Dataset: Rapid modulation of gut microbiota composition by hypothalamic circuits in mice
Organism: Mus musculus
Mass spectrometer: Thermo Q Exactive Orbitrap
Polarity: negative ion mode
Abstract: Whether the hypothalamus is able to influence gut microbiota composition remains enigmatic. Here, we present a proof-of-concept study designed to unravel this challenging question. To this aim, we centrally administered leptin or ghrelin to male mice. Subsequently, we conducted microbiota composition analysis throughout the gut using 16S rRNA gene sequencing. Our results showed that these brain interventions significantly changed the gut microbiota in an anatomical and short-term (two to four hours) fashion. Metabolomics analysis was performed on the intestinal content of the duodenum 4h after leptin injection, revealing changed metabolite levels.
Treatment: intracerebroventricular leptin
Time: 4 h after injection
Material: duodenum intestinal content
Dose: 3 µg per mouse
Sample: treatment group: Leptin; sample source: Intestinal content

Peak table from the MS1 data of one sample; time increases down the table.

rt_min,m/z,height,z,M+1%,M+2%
7.83,144.003,7.3e4,-,-,-
7.83,129.032,5.6e4,-,-,-
7.83,156.006,5.1e4,-,-,-
7.88,71.014,6.7e5,-,-,-
7.88,571.289,6.3e5,-,-,-
7.88,68.996,6.0e5,-,-,-
7.88,184.959,4.9e5,-,-,-
7.88,494.361,4.2e5,-,-,-
7.88,175.087,2.3e5,-,-,-
7.88,147.033,1.1e5,-,-,-
7.88,253.031,8.4e4,-,-,-
7.88,72.993,7.9e4,-,-,-
7.88,138.032,7.1e4,-,-,-
7.88,139.005,6.4e4,-,-,-
7.88,289.068,6.2e4,-,-,-
7.88,153.032,6.1e4,-,-,-
7.88,450.286,5.2e4,-,-,-
7.93,204.031,8.4e5,-,-,-
7.93,283.078,6.0e5,-,-,-
7.93,91.027,2.9e5,-,-,-
7.93,261.128,2.9e5,-,-,-
7.93,169.052,2.7e5,-,-,-
7.93,245.984,2.1e5,-,-,-
7.93,325.042,2.1e5,-,-,-
7.93,273.020,1.5e5,-,-,-
7.93,161.010,1.3e5,-,-,-
7.93,133.020,1.2e5,-,-,-
7.93,207.052,1.2e5,-,-,-
7.93,100.005,7.3e4,-,-,-
7.93,126.021,5.6e4,-,-,-
7.93,133.057,5.3e4,-,-,-
7.93,248.078,4.3e4,-,-,-
7.99,231.932,7.2e5,-,-,-
7.99,256.059,3.9e5,-,-,-
7.99,399.262,3.6e5,-,-,-
7.99,326.209,3.2e5,-,-,-
7.99,190.929,2.9e5,-,-,-
7.99,133.011,2.0e5,-,-,-
7.99,443.288,1.8e5,-,-,-
7.99,101.025,1.8e5,-,-,-
